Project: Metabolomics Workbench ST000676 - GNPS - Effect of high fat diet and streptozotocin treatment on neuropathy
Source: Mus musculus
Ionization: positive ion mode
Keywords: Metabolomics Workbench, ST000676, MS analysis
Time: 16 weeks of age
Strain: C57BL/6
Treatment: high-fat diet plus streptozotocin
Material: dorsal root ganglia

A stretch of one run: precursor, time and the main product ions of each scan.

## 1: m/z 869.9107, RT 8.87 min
LARGE [above 20% of base peak]	866.6594, 844.6740, 810.6451, 810.6159, 764.7032
SMALL [below 20%]	851.7459, 844.7200, 826.5878, 811.6180, 811.5738, 809.6248, 808.6331, 793.6558, 686.6295, 686.6003, 685.6021, 684.5897, 683.6134, 664.6575, 664.6326, 663.6014, 207.9943, 184.0718

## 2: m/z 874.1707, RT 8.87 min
LARGE [above 20% of base peak]	184.0734
SMALL [below 20%]	185.0760

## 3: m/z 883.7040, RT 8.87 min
LARGE [above 20% of base peak]	883.7029, 872.7100
SMALL [below 20%]	873.7188, 835.6053, 711.6281, 184.0728

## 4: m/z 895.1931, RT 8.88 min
LARGE [above 20% of base peak]	895.1973, 836.6198, 835.6164, 711.6272, 689.6434
SMALL [below 20%]	712.6337, 690.6459, 146.9807

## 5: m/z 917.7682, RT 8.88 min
LARGE [above 20% of base peak]	917.7634, 859.6881, 830.6763, 689.6439
SMALL [below 20%]	894.6924, 830.6483, 822.4658, 734.6244, 690.6761, 690.6454, 184.0748

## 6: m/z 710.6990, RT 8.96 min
LARGE [above 20% of base peak]	710.7070
SMALL [below 20%]	692.6726, 652.6292, 650.4927, 634.6395, 634.6146, 633.6265, 605.5512, 605.5313, 605.5117, 604.5442, 452.5351, 452.5186, 412.3517, 411.3394, 410.3344, 410.3248, 409.3309, 408.3063, 398.4324, 264.2776, 59.0669, 59.0621

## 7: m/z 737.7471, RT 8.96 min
LARGE [above 20% of base peak]	737.7452, 720.5140
SMALL [below 20%]	720.5882, 720.5479, 720.4820, 702.6263, 702.5784, 702.5549, 702.4113, 686.5309, 679.7098, 677.5681, 650.6441, 636.6539, 632.6480, 632.6040, 579.5356, 453.5244, 432.2925, 432.2782, 431.2869, 407.2660, 184.0730, 180.0007, 179.0005, 88.1137, 75.1056, 74.0944

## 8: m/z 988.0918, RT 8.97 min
LARGE [above 20% of base peak]	872.7162, 452.5191
SMALL [below 20%]	988.1043, 900.7245, 354.4085

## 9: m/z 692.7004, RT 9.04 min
LARGE [above 20% of base peak]	692.7034, 577.5180, 414.2674, 413.2661, 301.1417
SMALL [below 20%]	675.5208, 674.6353, 634.6474, 634.6143, 414.4718, 302.1445, 59.0621

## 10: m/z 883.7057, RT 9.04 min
LARGE [above 20% of base peak]	883.7085, 872.7127
SMALL [below 20%]	873.7103, 835.6167, 824.6253, 824.5729, 778.7264, 711.6196, 700.6362, 184.0727

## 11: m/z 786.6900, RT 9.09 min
LARGE [above 20% of base peak]	786.6909, 184.0726
SMALL [below 20%]	768.6840, 601.5226, 508.6009, 508.5754, 489.3928, 466.3372, 396.4351, 395.3553, 392.2897, 339.2921, 88.1124

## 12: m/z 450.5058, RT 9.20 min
LARGE [above 20% of base peak]	450.5030
SMALL [below 20%]	367.2520, 282.3142, 200.2368, 60.0821, 60.0654, 59.0628, 55.0545

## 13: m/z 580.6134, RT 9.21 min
LARGE [above 20% of base peak]	302.1432, 301.1409
SMALL [below 20%]	563.5683, 548.5797

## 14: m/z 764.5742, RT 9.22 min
LARGE [above 20% of base peak]	764.5823, 682.6252
SMALL [below 20%]	762.1237, 762.0886, 747.7380, 729.5192, 702.6194, 702.5861, 681.6316, 681.6161, 680.6055, 679.6028, 663.4546, 623.5267, 623.4924, 579.5367, 492.4230, 343.2631, 310.3044, 184.0710, 102.1257

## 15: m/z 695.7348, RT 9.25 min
LARGE [above 20% of base peak]	695.7342, 580.5391, 132.1387

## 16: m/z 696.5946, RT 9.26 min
LARGE [above 20% of base peak]	696.5992, 661.6125, 397.3661
SMALL [below 20%]	679.6221, 581.5417, 339.2885

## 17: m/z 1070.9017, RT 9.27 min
LARGE [above 20% of base peak]	1070.8889, 680.6181, 413.2661
SMALL [below 20%]	663.4491

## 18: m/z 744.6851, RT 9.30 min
LARGE [above 20% of base peak]	466.5309
SMALL [below 20%]	603.5375, 354.4083

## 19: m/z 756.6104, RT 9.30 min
LARGE [above 20% of base peak]	756.6087
SMALL [below 20%]	739.6997, 739.6740, 739.6620, 720.6473, 697.5164, 697.4930, 696.6276, 696.5840, 696.5419, 551.5095, 483.3487, 478.5385, 469.3573, 466.5406, 397.3052, 365.2915, 337.2431

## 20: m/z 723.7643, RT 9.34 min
LARGE [above 20% of base peak]	723.7641, 688.6325, 663.4570, 607.3844
SMALL [below 20%]	664.4503, 636.6699, 608.5713, 551.3400, 551.3127, 495.2623, 439.1977, 426.4008, 425.3992, 424.3821, 423.3918, 423.3729, 340.2950, 339.2903, 338.2806, 337.2714, 88.1123

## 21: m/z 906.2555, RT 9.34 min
LARGE [above 20% of base peak]	906.2615
SMALL [below 20%]	818.7991, 651.1475, 503.0943, 429.0904, 355.0710, 341.0182, 295.1018, 281.0500, 221.0817, 207.0398, 147.0643

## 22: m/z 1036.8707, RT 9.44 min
LARGE [above 20% of base peak]	1036.8616, 1018.8577
SMALL [below 20%]	610.5761, 592.5640, 574.5497, 427.3053

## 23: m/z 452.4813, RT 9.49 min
LARGE [above 20% of base peak]	452.4845
SMALL [below 20%]	435.3625, 356.3853, 338.3858, 312.3623, 310.3338, 300.3224, 298.3014, 282.3102, 58.0706

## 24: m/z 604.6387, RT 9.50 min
LARGE [above 20% of base peak]	604.6337
SMALL [below 20%]	602.7526, 602.6607, 586.5860, 481.5529, 480.5717, 480.5410, 326.3903, 298.3026, 265.2483

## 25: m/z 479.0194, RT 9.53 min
LARGE [above 20% of base peak]	88.1135
SMALL [below 20%]	89.1176

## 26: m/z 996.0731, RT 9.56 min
LARGE [above 20% of base peak]	996.0681, 977.8496, 480.5496
SMALL [below 20%]	577.5760, 264.2696

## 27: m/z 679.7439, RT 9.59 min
LARGE [above 20% of base peak]	679.7453, 592.6404
SMALL [below 20%]	88.1133

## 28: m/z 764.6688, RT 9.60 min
LARGE [above 20% of base peak]	764.6754
SMALL [below 20%]	747.7349, 747.6962, 747.4718, 691.4147, 663.4510, 623.5192, 623.4957, 603.5219, 592.6529, 579.5302, 577.5250, 577.5065, 575.5055, 551.5038, 549.4916, 547.4765, 535.4794, 523.4737, 521.4618, 519.4354, 507.4381, 493.4270, 491.4107, 467.4112, 465.4004, 463.3789, 313.2675, 285.2430, 185.0752, 184.0738, 102.1284

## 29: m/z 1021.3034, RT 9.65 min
LARGE [above 20% of base peak]	1021.3047
SMALL [below 20%]	1003.8657, 1002.8753, 648.6537, 630.6367, 604.5975, 602.5838, 594.5750, 592.6183, 577.5814, 576.5847, 576.5499, 427.2989, 401.2946, 383.2773, 264.2672, 239.2332, 59.0630

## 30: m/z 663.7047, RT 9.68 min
LARGE [above 20% of base peak]	663.7073, 607.3910, 576.6093, 551.3274, 495.2671
SMALL [below 20%]	439.2013, 383.1355

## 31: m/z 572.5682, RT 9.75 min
LARGE [above 20% of base peak]	572.5731
SMALL [below 20%]	513.4870, 413.2690, 320.2914, 292.2643, 292.2437

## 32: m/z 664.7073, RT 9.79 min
LARGE [above 20% of base peak]	664.7072, 608.3929, 606.6525
SMALL [below 20%]	647.6673, 646.6171, 629.6631, 629.5309, 607.3956, 552.3307, 551.3292, 496.2692, 495.2646, 440.2051, 439.2072, 284.2943

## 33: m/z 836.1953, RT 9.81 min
LARGE [above 20% of base peak]	836.2010, 531.7373
SMALL [below 20%]	776.5770, 734.6725, 652.6147, 651.5397, 613.8942, 612.8867, 611.8818, 611.8557, 533.7370, 532.7626, 532.7383, 494.5697, 356.0647, 203.0490

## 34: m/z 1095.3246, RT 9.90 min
LARGE [above 20% of base peak]	1095.3242
SMALL [below 20%]	1078.9430, 1078.9176, 1078.8811, 1077.9471, 1077.0947, 1076.9998, 1076.9087, 1070.9287, 1070.8606, 1060.9451, 1060.9060, 1060.8826, 850.7028, 650.6332, 649.6433, 427.3133, 59.0635

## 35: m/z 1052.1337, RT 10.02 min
LARGE [above 20% of base peak]	1052.1342, 1033.9205, 508.5794

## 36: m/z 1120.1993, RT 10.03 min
LARGE [above 20% of base peak]	508.5814
SMALL [below 20%]	1120.1843, 1114.9241, 1101.9622, 1101.9263

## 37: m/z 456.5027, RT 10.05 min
LARGE [above 20% of base peak]	456.5047, 302.3321, 301.3304, 300.3263
SMALL [below 20%]	358.3934, 357.3967

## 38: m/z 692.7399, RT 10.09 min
LARGE [above 20% of base peak]	692.7310, 634.6901, 577.5175, 414.2712, 413.2667
SMALL [below 20%]	675.6896, 675.4655, 508.5701, 395.3922, 340.3642, 312.3096, 302.1399, 301.1376, 284.2997, 59.0629

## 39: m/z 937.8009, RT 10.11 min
LARGE [above 20% of base peak]	937.7911, 852.7098
SMALL [below 20%]	893.7136, 509.5872, 59.0648

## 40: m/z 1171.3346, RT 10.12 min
LARGE [above 20% of base peak]	1171.3406, 508.5803
SMALL [below 20%]	523.5952, 522.5984, 509.5846
